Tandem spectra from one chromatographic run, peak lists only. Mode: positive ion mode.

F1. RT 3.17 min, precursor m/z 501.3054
(70.0601,16) | (74.0546,15) | (84.0392,22) | (86.0917,30) | (101.0664,11) | (129.0991,18) | (155.0810,10) | (157.1320,21) |
(172.1074,14) | (181.0949,10) | (185.1627,24) | (187.1055,100) | (188.1075,12) | (197.1302,11) | (199.1070,11) | (213.1628,18) |
(229.1533,11) | (288.1597,14) | (299.1721,19) | (313.1828,14) | (446.2288,11) | (474.2249,18)

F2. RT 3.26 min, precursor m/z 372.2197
(70.0594,30) | (72.0755,10) | (74.0545,6) | (84.0402,18) | (84.0750,30) | (86.0917,83) | (102.0499,15) | (110.0659,16) |
(120.0786,22) | (128.1039,8) | (129.0672,7) | (129.0991,100) | (130.1047,8) | (141.0614,7) | (157.0985,6) | (173.1268,82) |
(174.1313,9) | (183.1437,7) | (186.1209,13) | (229.1540,48) | (230.1577,12) | (357.2451,6)

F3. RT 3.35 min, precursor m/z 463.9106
(70.0599,88) | (72.0752,56) | (84.0397,39) | (86.0920,67) | (110.0677,100) | (112.0812,24) | (113.0670,14) | (120.0778,28) |
(129.0998,44) | (132.0979,24) | (136.0723,31) | (157.0591,17) | (187.1045,14) | (187.1406,16) | (199.1056,15) | (201.1218,21) |
(215.1401,58) | (221.0995,19) | (227.1037,17) | (253.1686,23) | (396.1514,14) | (454.2391,39)

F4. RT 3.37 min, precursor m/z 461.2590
(70.0598,49) | (84.0747,13) | (86.0913,51) | (102.0508,21) | (110.0666,100) | (115.0830,16) | (120.0776,20) | (129.0993,22) |
(136.0732,31) | (156.0729,10) | (165.0510,12) | (199.1059,19) | (201.1228,49) | (203.1024,17) | (215.1373,40) | (216.0973,13) |
(217.0824,19) | (226.1180,21) | (229.1206,15) | (253.1671,25) | (267.1074,13) | (454.2434,14)

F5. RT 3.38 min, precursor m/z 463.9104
(70.0598,46) | (84.0393,14) | (86.0919,56) | (87.0503,13) | (102.0500,17) | (110.0674,100) | (112.0831,18) | (115.0822,18) |
(120.0783,15) | (129.0981,18) | (136.0724,32) | (157.1070,11) | (199.0699,11) | (199.1091,12) | (201.1215,17) | (215.1380,41) |
(216.1404,11) | (227.1013,19) | (253.1661,19) | (356.1436,16) | (396.1511,13) | (454.2426,19)

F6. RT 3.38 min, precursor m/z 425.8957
(70.0594,35) | (72.0749,16) | (84.0389,25) | (84.0763,16) | (86.0919,41) | (110.0676,100) | (112.0830,19) | (120.0763,13) |
(129.0989,44) | (136.0739,21) | (173.1296,13) | (197.1277,13) | (199.1075,12) | (215.1375,52) | (221.1025,24) | (227.1036,12) |
(235.1187,11) | (249.0978,14) | (253.1645,11) | (381.2265,50) | (382.2332,11) | (399.2367,31)

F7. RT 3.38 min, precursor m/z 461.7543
(70.0600,30) | (86.0908,48) | (102.0491,14) | (110.0670,100) | (112.0825,13) | (115.0817,12) | (129.0986,17) | (136.0714,22) |
(157.0570,11) | (185.0991,11) | (199.1037,13) | (201.1224,13) | (215.1384,52) | (216.0950,11) | (221.0997,15) | (227.1034,12) |
(253.1659,24) | (267.1125,16) | (356.1421,14) | (378.1396,11) | (396.1547,12) | (454.2414,27)

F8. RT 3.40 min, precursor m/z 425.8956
(70.0604,36) | (72.0752,11) | (84.0392,17) | (86.0919,18) | (102.0511,15) | (110.0672,100) | (112.0828,15) | (115.0823,13) |
(129.0983,18) | (197.1276,20) | (199.1055,16) | (215.1374,37) | (225.1233,9) | (227.1038,17) | (253.1657,16) | (267.1103,11) |
(353.2287,10) | (356.1478,11) | (378.1424,11) | (381.2267,43) | (382.2292,9) | (399.2367,29)

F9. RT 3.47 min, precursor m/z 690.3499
(86.0928,11) | (141.0995,10) | (150.0559,11) | (157.1319,27) | (167.0783,17) | (169.0957,14) | (185.0912,20) | (185.1270,38) |
(189.0856,14) | (240.1348,11) | (251.1063,39) | (252.1110,12) | (256.1288,11) | (256.1634,14) | (268.1276,24) | (286.1406,11) |
(320.1280,11) | (399.1721,15) | (417.1819,12) | (435.1932,100) | (436.1938,20) | (506.2257,17)

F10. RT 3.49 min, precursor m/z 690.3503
(70.0589,35) | (86.0916,17) | (150.0549,17) | (157.0950,21) | (157.1312,29) | (167.0778,17) | (169.0944,20) | (185.0914,39) |
(185.1272,49) | (189.0856,20) | (233.0950,25) | (251.1062,59) | (256.1300,12) | (256.1674,22) | (268.1295,45) | (286.1394,28) |
(338.1397,18) | (399.1674,17) | (417.1783,16) | (435.1908,100) | (436.1964,28) | (506.2273,26)

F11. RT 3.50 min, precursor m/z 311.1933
(70.0579,7) | (72.0751,12) | (84.0757,22) | (86.0905,39) | (110.0670,100) | (112.0754,6) | (120.0780,10) | (129.0974,43) |
(136.0757,22) | (157.1314,46) | (158.1360,7) | (162.1024,9) | (166.0583,36) | (181.1078,18) | (183.1473,7) | (207.1234,18) |
(208.1263,9) | (209.1022,28) | (219.0852,6) | (235.1181,61) | (236.1197,8) | (306.1585,7)

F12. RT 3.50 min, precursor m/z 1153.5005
(294.1458,12) | (432.1396,13) | (510.2253,11) | (545.2213,8) | (574.2096,11) | (630.2105,8) | (644.2963,18) | (645.2949,10) |
(648.2177,12) | (731.3186,15) | (739.2833,13) | (747.2736,8) | (776.2728,9) | (842.3520,11) | (854.3218,11) | (860.3625,32) |
(861.3572,8) | (941.3500,26) | (988.4232,28) | (989.4206,13) | (990.4324,8) | (1153.5000,100)

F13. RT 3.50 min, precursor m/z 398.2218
(84.0766,6) | (86.0916,59) | (110.0668,100) | (111.0653,6) | (120.0750,8) | (129.0995,7) | (150.0660,5) | (167.0937,19) |
(178.0603,5) | (179.1442,4) | (195.0878,12) | (199.1783,6) | (201.1245,4) | (223.1544,13) | (224.1122,18) | (234.0925,8) |
(251.1475,5) | (252.1094,54) | (337.2016,31) | (338.2030,5) | (365.1940,26) | (366.1962,7)

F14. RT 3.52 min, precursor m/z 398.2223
(72.0767,4) | (86.0917,65) | (87.0935,4) | (110.0674,100) | (111.0649,3) | (120.0760,4) | (129.1000,7) | (167.0904,16) |
(178.0571,3) | (178.1332,11) | (185.1629,3) | (195.0869,8) | (199.1802,7) | (205.0836,3) | (223.1557,8) | (224.1128,21) |
(234.0992,8) | (251.1463,6) | (252.1086,37) | (253.1090,5) | (337.1982,23) | (365.1949,14)

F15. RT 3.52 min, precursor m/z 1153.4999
(276.1377,7) | (294.1447,14) | (345.1084,9) | (432.1360,21) | (529.2629,9) | (545.2199,8) | (630.1985,8) | (644.2867,23) |
(645.3035,8) | (648.2112,9) | (731.3221,14) | (739.2894,13) | (776.2736,7) | (842.3521,14) | (860.3595,25) | (861.3646,11) |
(941.3432,18) | (942.3541,10) | (970.4138,8) | (988.4125,24) | (989.4149,12) | (1153.4989,100)

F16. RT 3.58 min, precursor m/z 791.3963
(86.0908,14) | (145.0949,8) | (157.0945,6) | (173.0907,30) | (185.0894,11) | (189.0863,10) | (233.0897,8) | (251.1049,17) |
(268.1289,16) | (286.1380,12) | (286.1766,53) | (287.1850,6) | (338.1371,6) | (357.2154,11) | (399.1726,8) | (417.1768,11) |
(435.1915,100) | (436.1909,20) | (437.1934,6) | (506.2308,16) | (507.2298,5) | (791.3942,6)

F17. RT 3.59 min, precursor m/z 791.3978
(70.0601,5) | (86.0934,11) | (145.0940,11) | (157.0949,9) | (167.0800,6) | (173.0903,36) | (185.0909,14) | (189.0867,6) |
(233.0978,9) | (251.1054,25) | (268.1290,11) | (286.1433,13) | (286.1764,44) | (287.1773,8) | (338.1414,11) | (357.2137,14) |
(399.1703,9) | (417.1805,9) | (435.1913,100) | (436.1939,18) | (437.1865,7) | (506.2278,14)

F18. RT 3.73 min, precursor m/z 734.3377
(70.0596,7) | (84.0755,19) | (86.0922,9) | (102.0503,17) | (120.0777,12) | (129.0990,100) | (201.1239,8) | (226.1154,21) |
(228.0994,8) | (240.1306,20) | (244.1282,10) | (246.1082,13) | (277.1538,7) | (294.1820,13) | (355.1664,8) | (360.1232,16) |
(369.1817,8) | (431.1594,8) | (456.2112,10) | (560.2034,13) | (585.2560,8) | (734.3355,12)

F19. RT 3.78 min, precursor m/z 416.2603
(70.0597,94) | (84.0751,19) | (86.0911,79) | (110.0675,69) | (112.0840,20) | (127.0828,18) | (129.0990,82) | (143.1152,20) |
(155.0779,24) | (156.0742,100) | (157.1060,47) | (183.1483,21) | (187.0682,24) | (225.1707,42) | (242.1975,46) | (253.1649,19) |
(270.1936,54) | (284.1242,52) | (355.2125,15) | (355.2811,80) | (356.2881,19) | (383.2750,57)

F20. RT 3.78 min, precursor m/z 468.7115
(84.0385,14) | (84.0764,34) | (86.0908,22) | (102.0503,8) | (104.0497,15) | (110.0677,13) | (120.0769,19) | (129.0987,82) |
(130.0619,30) | (132.0789,36) | (142.0628,12) | (159.0895,100) | (160.0925,11) | (170.0577,61) | (173.1268,9) | (190.0689,17) |
(202.0843,9) | (231.0588,13) | (240.1332,22) | (260.1968,14) | (285.0887,9) | (400.1130,10)

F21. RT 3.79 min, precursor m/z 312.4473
(70.0600,43) | (84.0758,21) | (86.0918,61) | (110.0669,86) | (112.0840,38) | (120.0773,78) | (127.0826,18) | (129.0999,54) |
(130.1021,12) | (155.0801,36) | (156.0753,100) | (157.1061,30) | (159.0739,23) | (183.1534,22) | (187.0687,21) | (200.1409,13) |
(225.1698,28) | (242.1973,65) | (269.2079,15) | (270.1926,37) | (284.1227,13) | (300.1566,16)

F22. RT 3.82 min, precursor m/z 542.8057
(70.0606,26) | (84.0757,12) | (86.0915,100) | (101.0673,13) | (102.0515,23) | (110.0683,12) | (120.0768,60) | (129.0991,30) |
(136.0725,12) | (166.0834,24) | (173.1250,13) | (183.1482,30) | (199.1791,23) | (201.1228,10) | (203.1020,31) | (211.1421,16) |
(226.1550,11) | (231.0981,29) | (249.1239,39) | (267.1325,19) | (277.1185,12) | (325.1896,12)

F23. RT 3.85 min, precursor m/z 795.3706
(136.0714,19) | (143.0775,20) | (169.0950,100) | (188.1022,19) | (216.0973,52) | (267.1167,20) | (270.1435,14) | (281.1509,24) |
(295.1125,16) | (295.1394,15) | (300.1383,90) | (301.1477,12) | (368.1654,13) | (384.1895,41) | (435.2055,13) | (439.2287,18) |
(463.1985,33) | (515.2239,18) | (580.2792,76) | (581.2864,18) | (660.2772,12) | (661.2619,15)

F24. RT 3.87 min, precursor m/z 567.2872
(70.0599,20) | (84.0386,5) | (84.0765,5) | (86.0928,9) | (102.0506,7) | (103.0490,5) | (110.0667,43) | (120.0774,100) |
(121.0800,9) | (129.0990,14) | (136.0729,55) | (137.0756,4) | (169.1301,4) | (215.1394,38) | (216.1397,6) | (217.0809,11) |
(221.1062,4) | (229.1519,6) | (244.0944,5) | (245.0811,4) | (283.1457,8) | (496.2530,5)

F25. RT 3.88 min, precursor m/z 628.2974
(86.0921,57) | (129.0979,14) | (136.0739,12) | (171.1117,20) | (202.0796,12) | (217.0801,11) | (228.1341,22) | (240.1356,15) |
(269.1578,18) | (287.1713,54) | (296.1949,14) | (297.1558,100) | (298.1593,15) | (315.1664,76) | (316.1711,14) | (382.2457,18) |
(383.2322,12) | (400.2573,41) | (401.2606,13) | (410.2401,21) | (428.2502,30) | (513.3430,11)

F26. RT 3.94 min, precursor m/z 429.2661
(72.0757,6) | (86.0914,56) | (87.0942,5) | (91.0483,6) | (101.0653,5) | (107.0452,4) | (110.0651,5) | (120.0791,6) |
(129.0990,13) | (136.0766,6) | (173.1268,100) | (174.1295,4) | (187.1435,7) | (201.1239,26) | (202.1239,4) | (229.1539,9) |
(231.1673,15) | (240.1333,5) | (243.1451,6)

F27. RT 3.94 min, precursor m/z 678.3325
(70.0592,16) | (72.0751,8) | (84.0769,13) | (86.0921,12) | (102.0495,7) | (118.0819,7) | (120.0768,27) | (129.1002,22) |
(136.0731,100) | (137.0762,19) | (159.0908,20) | (199.1061,10) | (201.1219,8) | (203.1007,10) | (243.1321,7) | (265.1218,7) |
(281.1465,16) | (394.2057,7) | (440.2303,11) | (463.2535,8) | (512.2093,25) | (513.2057,10)

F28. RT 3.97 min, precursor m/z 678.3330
(70.0589,16) | (72.0757,8) | (84.0773,11) | (86.0920,21) | (102.0511,12) | (110.0677,11) | (118.0838,11) | (119.0441,14) |
(120.0763,29) | (129.0988,28) | (132.0965,8) | (136.0730,100) | (157.1321,10) | (159.0883,16) | (201.1213,9) | (233.1585,8) |
(243.1333,9) | (263.1388,25) | (264.1391,9) | (281.1453,11) | (282.1502,8) | (512.2058,24)

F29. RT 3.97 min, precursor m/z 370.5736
(70.0592,18) | (84.0758,16) | (86.0914,95) | (112.0836,42) | (129.1001,32) | (130.0844,19) | (147.1095,23) | (155.0793,70) |
(157.1057,51) | (159.0726,14) | (183.1478,20) | (186.1207,14) | (187.0681,15) | (218.1483,34) | (225.1714,42) | (242.1971,58) |
(256.1290,15) | (269.2094,15) | (270.1905,71) | (284.1243,50) | (300.1542,19) | (355.2838,100)

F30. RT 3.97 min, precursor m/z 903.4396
(86.0916,7) | (104.0486,9) | (129.0977,6) | (159.0893,51) | (160.0946,6) | (234.1438,25) | (240.0981,14) | (272.1766,5) |
(290.1317,8) | (295.1421,10) | (318.1234,11) | (343.1418,10) | (347.2325,21) | (371.1386,35) | (372.1411,5) | (529.2250,30) |
(530.2307,12) | (533.3043,6) | (557.2169,41) | (558.2243,11) | (670.3014,6) | (903.4380,100)

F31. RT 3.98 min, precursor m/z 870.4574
(136.0723,33) | (197.1247,10) | (213.0867,16) | (215.1355,13) | (237.1219,13) | (270.1069,15) | (278.1143,11) | (285.1538,12) |
(287.1351,29) | (326.1701,11) | (370.1742,18) | (380.1591,17) | (398.1657,100) | (399.1721,19) | (469.2382,11) | (497.2358,45) |
(498.2391,15) | (611.2986,12) | (628.3318,65) | (629.3380,20) | (739.3586,12) | (870.4544,15)

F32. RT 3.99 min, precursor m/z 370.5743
(70.0596,55) | (84.0767,17) | (86.0921,100) | (112.0840,34) | (127.0844,17) | (129.1008,25) | (130.0817,31) | (147.1108,24) |
(155.0795,85) | (157.1068,51) | (159.0735,20) | (183.1479,30) | (187.0706,27) | (215.1363,15) | (218.1467,22) | (225.1705,47) |
(242.1977,72) | (269.2081,17) | (270.1938,63) | (284.1242,68) | (355.2838,87) | (356.2850,16)

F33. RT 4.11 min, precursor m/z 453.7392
(70.0605,15) | (86.0910,67) | (87.0506,26) | (102.0493,14) | (120.0767,100) | (121.0808,13) | (143.0419,21) | (157.0566,17) |
(175.1198,24) | (184.0724,14) | (185.0522,26) | (201.1222,28) | (202.0799,27) | (230.0757,23) | (249.1215,19) | (269.1254,15) |
(271.1777,16) | (288.2057,24) | (304.1624,32) | (417.2444,23) | (451.2295,50) | (452.2343,14)

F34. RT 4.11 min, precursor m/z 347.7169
(84.0428,11) | (86.0916,64) | (110.0677,100) | (111.0677,4) | (132.0984,9) | (138.0644,9) | (165.1012,4) | (178.1342,23) |
(203.1340,4) | (205.1404,5) | (206.1316,6) | (223.1557,87) | (224.1568,8) | (233.1380,10) | (234.1197,6) | (242.1485,10) |
(250.1624,8) | (251.1499,69) | (252.1523,16) | (302.1613,13) | (344.1720,21) | (345.1796,9)

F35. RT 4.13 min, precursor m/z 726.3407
(84.0382,5) | (84.0761,30) | (86.0906,10) | (102.0519,6) | (129.0995,100) | (130.1001,6) | (185.0911,6) | (213.0862,16) |
(226.1180,23) | (240.1335,29) | (244.1279,16) | (294.1832,18) | (344.1276,14) | (355.1615,7) | (373.1703,5) | (387.1763,7) |
(415.1673,19) | (470.2318,5) | (544.2092,16) | (545.2128,8) | (657.2991,7) | (726.3396,6)

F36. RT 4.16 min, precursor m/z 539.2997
(70.0602,21) | (84.0402,10) | (84.0769,8) | (86.0912,53) | (102.0503,14) | (110.0677,100) | (120.0783,11) | (129.0984,8) |
(132.0972,10) | (169.1318,27) | (197.1270,12) | (216.0973,11) | (221.1021,8) | (227.1025,15) | (235.1182,14) | (244.0910,9) |
(253.1620,10) | (267.1104,7) | (356.1490,9) | (465.2115,7) | (493.2086,10) | (513.2830,12)

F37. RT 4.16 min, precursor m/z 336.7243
(74.0547,14) | (86.0910,41) | (112.0846,10) | (127.0819,6) | (132.1003,13) | (140.0782,6) | (143.1147,7) | (155.0790,10) |
(157.1074,8) | (169.1067,23) | (186.1312,7) | (197.1018,20) | (214.1274,29) | (215.1354,7) | (231.1559,7) | (233.1469,8) |
(282.1936,21) | (299.2196,100) | (300.2248,8) | (326.2322,7) | (327.2162,33) | (328.2219,6)

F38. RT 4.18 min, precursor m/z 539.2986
(70.0600,23) | (84.0401,11) | (84.0766,16) | (86.0908,69) | (87.0510,11) | (110.0673,100) | (116.0658,12) | (120.0754,25) |
(129.0598,8) | (129.0986,22) | (130.0638,11) | (132.0997,14) | (136.0728,9) | (159.0879,11) | (169.1310,9) | (177.0981,8) |
(197.1273,12) | (201.1206,10) | (227.0981,12) | (244.0923,11) | (253.1689,8) | (513.2825,12)

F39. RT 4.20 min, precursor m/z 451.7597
(70.0595,17) | (86.0914,35) | (113.0669,6) | (120.0770,8) | (128.1039,6) | (173.1261,100) | (174.1287,13) | (185.0988,22) |
(194.1285,6) | (195.1122,10) | (201.1184,11) | (205.1194,6) | (212.1366,6) | (237.1336,20) | (254.1607,44) | (255.1631,8) |
(259.1548,12) | (302.1735,12) | (332.1693,6) | (373.2341,10) | (384.2031,11) | (401.2303,14)

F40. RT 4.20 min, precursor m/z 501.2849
(70.0604,19) | (84.0395,7) | (86.0916,39) | (87.0950,8) | (102.0503,10) | (110.0670,100) | (129.1016,9) | (132.0972,16) |
(166.0602,6) | (169.1305,25) | (197.1278,13) | (215.1381,9) | (221.1012,5) | (235.1205,9) | (245.0746,6) | (267.1075,8) |
(381.2223,9) | (382.2112,7) | (399.2338,13) | (424.1494,5) | (452.2945,6) | (470.3053,6)

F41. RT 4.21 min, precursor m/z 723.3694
(72.0745,21) | (86.0920,40) | (129.1004,9) | (136.0727,21) | (145.0590,13) | (155.0798,13) | (185.0908,14) | (185.1631,100) |
(186.1692,14) | (202.0808,12) | (213.1586,35) | (233.0934,10) | (242.1133,11) | (267.1125,11) | (285.1159,11) | (299.1358,10) |
(303.1316,10) | (341.1473,13) | (368.1585,23) | (386.1664,22) | (499.2029,11) | (629.3329,12)

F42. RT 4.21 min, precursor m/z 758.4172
(70.0594,9) | (84.0753,4) | (86.0916,15) | (129.1013,5) | (171.1118,4) | (173.0888,7) | (187.1062,100) | (188.1077,13) |
(201.0860,7) | (215.1363,6) | (244.1279,5) | (270.1462,5) | (288.1585,20) | (300.1557,6) | (371.1946,4) | (375.1482,5) |
(399.2185,4) | (416.2103,4) | (458.2539,4) | (571.2708,4) | (628.3665,4) | (642.3914,4)

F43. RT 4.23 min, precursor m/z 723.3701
(72.0753,42) | (86.0917,71) | (104.0492,17) | (129.0994,18) | (136.0729,42) | (145.0598,15) | (155.0793,22) | (185.0885,14) |
(185.1633,100) | (187.1077,13) | (201.1207,14) | (202.0812,13) | (205.1001,22) | (213.1596,39) | (233.0935,13) | (240.1315,14) |
(267.1156,14) | (285.1217,21) | (341.1486,14) | (368.1570,25) | (386.1680,28) | (517.2065,15)

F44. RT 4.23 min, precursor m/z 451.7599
(70.0597,14) | (86.0916,39) | (120.0783,11) | (128.1047,9) | (157.0939,8) | (173.1269,100) | (174.1324,7) | (185.1014,23) |
(194.1260,7) | (195.1117,9) | (201.1184,9) | (205.1162,8) | (237.1348,32) | (254.1607,46) | (255.1628,13) | (259.1558,8) |
(279.1653,8) | (302.1708,15) | (373.2367,13) | (384.2046,14) | (401.2295,24) | (449.2406,7)

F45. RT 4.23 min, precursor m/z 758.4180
(70.0598,11) | (86.0911,14) | (129.0990,9) | (136.0758,6) | (185.1622,8) | (187.1063,100) | (187.1418,5) | (188.1116,8) |
(199.1050,6) | (201.0859,9) | (213.0858,5) | (215.1366,5) | (229.1158,5) | (288.1548,19) | (289.1621,5) | (296.1972,5) |
(357.1355,5) | (383.2232,5) | (452.2387,6) | (470.2235,6) | (527.3221,6) | (741.4380,7)

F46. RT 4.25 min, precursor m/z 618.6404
(70.0597,89) | (84.0392,23) | (86.0911,36) | (101.0674,24) | (102.0516,44) | (115.0813,17) | (120.0631,36) | (129.0983,26) |
(159.0867,16) | (181.0590,24) | (198.1209,31) | (199.0697,26) | (199.1062,14) | (217.0824,100) | (226.1168,55) | (245.0778,26) |
(313.1525,33) | (323.1718,15) | (537.2797,18) | (537.6189,27) | (540.0041,16) | (605.3005,16)

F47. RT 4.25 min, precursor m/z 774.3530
(86.0917,42) | (130.0460,7) | (158.0425,30) | (201.1237,12) | (203.0664,13) | (203.1386,10) | (231.0612,49) | (232.0649,6) |
(273.0726,53) | (324.0801,7) | (342.0913,8) | (344.1494,7) | (360.1048,18) | (370.0865,11) | (388.0998,100) | (389.1026,21) |
(455.1791,8) | (473.1905,33) | (474.1853,7) | (501.1855,48) | (502.1834,8) | (572.2214,15)

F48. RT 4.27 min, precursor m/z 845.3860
(70.0589,15) | (84.0401,17) | (86.0914,21) | (120.0773,35) | (136.0731,27) | (166.0841,37) | (217.0807,54) | (226.1583,19) |
(237.1236,20) | (245.0765,69) | (265.1203,21) | (267.1363,44) | (300.1134,14) | (328.1150,90) | (329.1154,15) | (346.1260,100) |
(355.1993,17) | (491.1731,50) | (509.1871,23) | (687.3481,28) | (816.3898,17) | (817.3916,14)

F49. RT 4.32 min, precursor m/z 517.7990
(72.0751,12) | (84.0386,26) | (84.0766,23) | (86.0918,29) | (102.0511,23) | (103.0522,9) | (120.0770,100) | (121.0786,10) |
(129.0983,39) | (155.0791,13) | (155.1138,9) | (157.1321,7) | (173.1263,73) | (177.1010,15) | (185.1244,10) | (201.0860,27) |
(201.1220,31) | (228.1693,10) | (242.1483,9) | (299.2065,8) | (300.1918,9) | (481.3130,13)

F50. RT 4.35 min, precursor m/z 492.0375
(70.0599,42) | (84.0401,8) | (84.0764,28) | (86.0906,42) | (102.0507,13) | (110.0663,13) | (120.0791,9) | (126.0529,10) |
(129.0989,100) | (136.0745,10) | (169.0920,20) | (171.0750,11) | (172.0581,8) | (189.0839,21) | (201.1246,11) | (215.1393,52) |
(216.1388,14) | (240.1318,13) | (253.1651,8) | (358.1635,10) | (398.2128,10) | (416.2030,10)

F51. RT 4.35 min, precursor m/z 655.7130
(70.0598,28) | (84.0766,17) | (86.0918,46) | (120.0790,23) | (129.0995,88) | (136.0719,12) | (169.0959,14) | (189.0855,13) |
(200.1392,11) | (215.1378,100) | (216.1438,14) | (229.1190,23) | (229.1535,24) | (230.1275,11) | (237.1252,16) | (240.1319,13) |
(299.1364,11) | (351.2063,11) | (398.2078,13) | (416.2141,15) | (448.2530,11) | (458.2341,12)

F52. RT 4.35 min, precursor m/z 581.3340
(84.0756,43) | (86.0919,79) | (101.0659,19) | (120.0777,30) | (129.0986,100) | (132.0985,19) | (184.1066,23) | (186.1211,45) |
(187.1435,19) | (200.1023,26) | (201.1243,18) | (212.1028,57) | (214.1191,24) | (226.1194,43) | (233.1501,40) | (297.1954,19) |
(299.2063,20) | (325.1888,39) | (385.2185,24) | (386.1819,27) | (453.2508,19) | (515.2208,40)

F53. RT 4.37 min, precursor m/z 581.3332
(70.0588,22) | (84.0760,29) | (86.0918,53) | (102.0498,17) | (112.0833,18) | (120.0782,27) | (129.0995,100) | (132.0997,10) |
(136.0732,11) | (183.0750,15) | (186.1221,34) | (187.1437,11) | (201.1208,14) | (212.0996,17) | (215.1413,10) | (226.1189,19) |
(229.1138,18) | (233.1449,12) | (299.2100,10) | (325.1888,20) | (386.1802,22) | (515.2206,24)

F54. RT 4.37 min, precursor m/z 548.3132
(70.0595,25) | (72.0753,11) | (86.0919,27) | (101.0656,11) | (110.0668,24) | (118.0823,10) | (120.0772,39) | (184.1079,10) |
(189.1197,10) | (191.1170,41) | (212.1017,19) | (219.1119,34) | (229.1539,100) | (230.1580,16) | (243.1079,9) | (297.1594,17) |
(314.1793,10) | (324.1700,15) | (325.1849,17) | (342.1774,21) | (437.2566,11) | (455.2666,16)

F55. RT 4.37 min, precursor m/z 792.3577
(70.0597,11) | (72.0762,5) | (86.0911,13) | (120.0760,5) | (159.0741,5) | (187.1018,8) | (215.1375,6) | (227.0636,6) |
(228.1318,6) | (229.1547,100) | (230.1551,10) | (294.1455,6) | (340.1499,5) | (359.1211,5) | (443.1371,5) | (454.1937,9) |
(460.1677,11) | (559.2388,7) | (583.2371,14) | (681.2419,9) | (698.2626,7) | (699.2643,6)

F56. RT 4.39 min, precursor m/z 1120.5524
(223.1061,8) | (251.1039,13) | (287.1371,7) | (380.1462,29) | (381.1510,6) | (398.1690,36) | (469.2419,7) | (493.2278,8) |
(497.2355,26) | (498.2386,9) | (610.3221,6) | (611.3063,10) | (628.3307,100) | (629.3361,29) | (630.3408,7) | (741.4177,16) |
(742.4190,5) | (890.3920,15) | (891.3925,5) | (989.4554,11) | (990.4556,7) | (1120.5509,24)

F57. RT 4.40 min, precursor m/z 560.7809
(70.0603,8) | (72.0755,12) | (84.0404,11) | (86.0920,17) | (102.0520,9) | (132.1000,15) | (136.0720,16) | (178.0857,9) |
(213.0858,19) | (215.1363,7) | (223.1071,100) | (224.1101,18) | (231.1700,8) | (251.1032,46) | (252.1043,9) | (269.1247,10) |
(270.1062,9) | (287.1363,33) | (370.1710,10) | (380.1453,33) | (381.1485,10) | (398.1677,27)

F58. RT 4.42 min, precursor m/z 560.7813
(70.0592,16) | (84.0379,11) | (86.0919,40) | (131.1139,13) | (132.0994,11) | (136.0724,25) | (157.1307,10) | (159.0908,9) |
(185.0910,11) | (185.1256,22) | (197.1252,9) | (213.0865,29) | (215.1368,20) | (223.1070,100) | (224.1101,13) | (242.1470,12) |
(251.1020,41) | (270.1094,22) | (287.1363,24) | (370.1756,10) | (380.1485,33) | (398.1669,36)

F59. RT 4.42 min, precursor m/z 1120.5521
(223.1064,9) | (251.1024,11) | (287.1352,6) | (370.1729,6) | (380.1473,39) | (381.1467,12) | (398.1662,27) | (399.1739,8) |
(493.2255,9) | (497.2399,23) | (498.2324,6) | (610.3267,8) | (611.3058,9) | (628.3325,100) | (629.3344,24) | (630.3372,7) |
(741.4153,17) | (777.3053,6) | (890.3906,16) | (989.4580,13) | (990.4586,7) | (1120.5577,23)

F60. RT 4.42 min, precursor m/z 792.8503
(70.0599,12) | (86.0936,5) | (120.0766,4) | (216.0928,8) | (229.1171,7) | (229.1542,100) | (230.1572,14) | (245.0759,16) |
(294.1408,4) | (312.1558,4) | (340.1531,13) | (342.0953,6) | (355.1296,4) | (360.1035,16) | (391.1644,5) | (443.1473,5) |
(455.1808,24) | (460.1671,8) | (559.2422,9) | (584.2239,11) | (699.2417,11) | (700.2441,6)

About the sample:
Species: Homo sapiens
Instrument: maXis
Preparation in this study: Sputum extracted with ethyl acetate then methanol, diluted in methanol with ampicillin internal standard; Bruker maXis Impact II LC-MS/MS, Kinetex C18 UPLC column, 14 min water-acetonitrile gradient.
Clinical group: cystic fibrosis
Extract: ethyl acetate and methanol
Material: sputum
Method: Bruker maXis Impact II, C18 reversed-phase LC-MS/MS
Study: Longitudinal CF Sputum Samples
MassIVE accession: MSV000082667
